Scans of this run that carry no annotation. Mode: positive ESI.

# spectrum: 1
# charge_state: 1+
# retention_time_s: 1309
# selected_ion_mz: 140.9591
Peak;mz;Relative (%)
1;140.9591;100
2;116.9722;24
3;124.0873;13
4;118.9676;11
5;121.0401;10
6;81.0454;5
7;74.0970;3
8;139.0499;3
9;122.0430;2
10;95.0606;2
11;117.9693;2
12;68.0798;2
13;125.0716;2
14;136.8559;2

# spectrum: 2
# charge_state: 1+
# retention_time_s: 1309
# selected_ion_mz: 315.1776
Peak;mz;Relative (%)
1;315.1773;100
2;313.2359;8
3;160.8287;1
4;135.1644;1

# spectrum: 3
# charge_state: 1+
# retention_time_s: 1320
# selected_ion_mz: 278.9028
Peak;mz;Relative (%)
1;278.9029;100
2;140.9590;11
3;149.0232;8
4;162.9411;3
5;277.1783;1
6;87.0444;1
7;260.8920;1
8;200.9251;1
9;57.0706;1
10;59.0499;1
11;101.0600;1
12;144.9285;1

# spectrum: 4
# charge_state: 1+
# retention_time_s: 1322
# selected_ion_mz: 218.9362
Peak;mz;Relative (%)
1;200.9259;100
2;201.9254;11
3;218.9365;10
4;217.1053;7
5;202.9224;3
6;62.9826;3
7;90.9772;2
8;155.0699;2
9;173.0812;2
10;82.9456;2
11;111.0445;2
12;217.1554;1
13;71.0862;1

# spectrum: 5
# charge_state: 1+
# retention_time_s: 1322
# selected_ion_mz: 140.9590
Peak;mz;Relative (%)
1;140.9590;100
2;116.9722;26
3;124.0874;13
4;118.9673;10
5;121.0397;9
6;81.0452;6
7;139.0503;6
8;96.0811;3
9;74.0971;2
10;95.0860;2
11;117.9694;2
12;122.0427;1
13;95.0607;1

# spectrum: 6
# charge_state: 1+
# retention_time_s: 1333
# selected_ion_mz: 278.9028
Peak;mz;Relative (%)
1;278.9031;100
2;140.9591;10
3;149.0235;8
4;162.9414;3
5;260.8929;2
6;59.0499;1
7;87.0447;1
8;277.1761;1
9;141.9588;1
10;57.0705;1

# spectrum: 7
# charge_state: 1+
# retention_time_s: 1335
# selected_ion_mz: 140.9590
Peak;mz;Relative (%)
1;140.9590;100
2;116.9721;34
3;124.0873;14
4;118.9677;14
5;121.0398;8
6;139.0502;7
7;74.0971;4
8;81.0453;3
9;95.0607;2
10;57.9355;1
11;85.0759;1

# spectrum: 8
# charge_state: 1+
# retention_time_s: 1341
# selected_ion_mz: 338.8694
Peak;mz;Relative (%)
1;320.8591;100
2;321.8589;20
3;338.8704;12
4;62.9825;11
5;322.8564;8
6;278.9035;7
7;101.0602;4
8;279.9024;3
9;280.9006;3
10;300.8849;2
11;87.0444;2
12;59.0499;2
13;72.0815;1

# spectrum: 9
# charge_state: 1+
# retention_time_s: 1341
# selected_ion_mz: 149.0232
Peak;mz;Relative (%)
1;149.0234;100
2;123.9645;52
3;121.0288;14
4;64.9279;5
5;124.9679;4
6;105.9541;3
7;146.9804;2
8;121.0650;1
9;93.0336;1
10;60.0820;1

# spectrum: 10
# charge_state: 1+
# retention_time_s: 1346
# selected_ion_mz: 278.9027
Peak;mz;Relative (%)
1;278.9030;100
2;140.9590;11
3;149.0235;9
4;162.9404;3
5;141.9584;2
6;277.1778;1
7;87.0447;1
8;147.0914;1
9;59.0500;1
10;240.9181;1
11;182.8826;1
12;101.0602;1
13;260.8934;1

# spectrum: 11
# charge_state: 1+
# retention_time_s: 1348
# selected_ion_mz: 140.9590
Peak;mz;Relative (%)
1;140.9590;100
2;116.9723;25
3;118.9676;14
4;124.0870;12
5;121.0398;8
6;81.0452;8
7;74.0971;5
8;139.0497;2
9;72.0815;2
10;113.9639;2
11;95.0861;2
12;123.0557;2
13;57.9356;2
14;95.0608;2
15;111.0563;1
16;139.0753;1

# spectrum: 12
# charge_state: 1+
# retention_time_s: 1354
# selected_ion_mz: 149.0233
Peak;mz;Relative (%)
1;149.0234;100
2;123.9646;52
3;121.0288;13
4;64.9280;7
5;124.9679;5
6;105.9539;4
7;66.9696;3
8;66.9663;2
9;146.9804;1
10;65.0394;1
11;147.0912;1

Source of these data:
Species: Thalassiosira weissflogii
Acquired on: Q Exactive Plus
Material: mannose-rich polymer (slime)
Treatment: hydrogen peroxide hydrolysis (3% H2O2, 50 C, 8 h)
Project: Cut slime Mannose partlial hydrolysis 1-10dilution LC-MS HILIC Orbitrap pos+neg MSMStop5
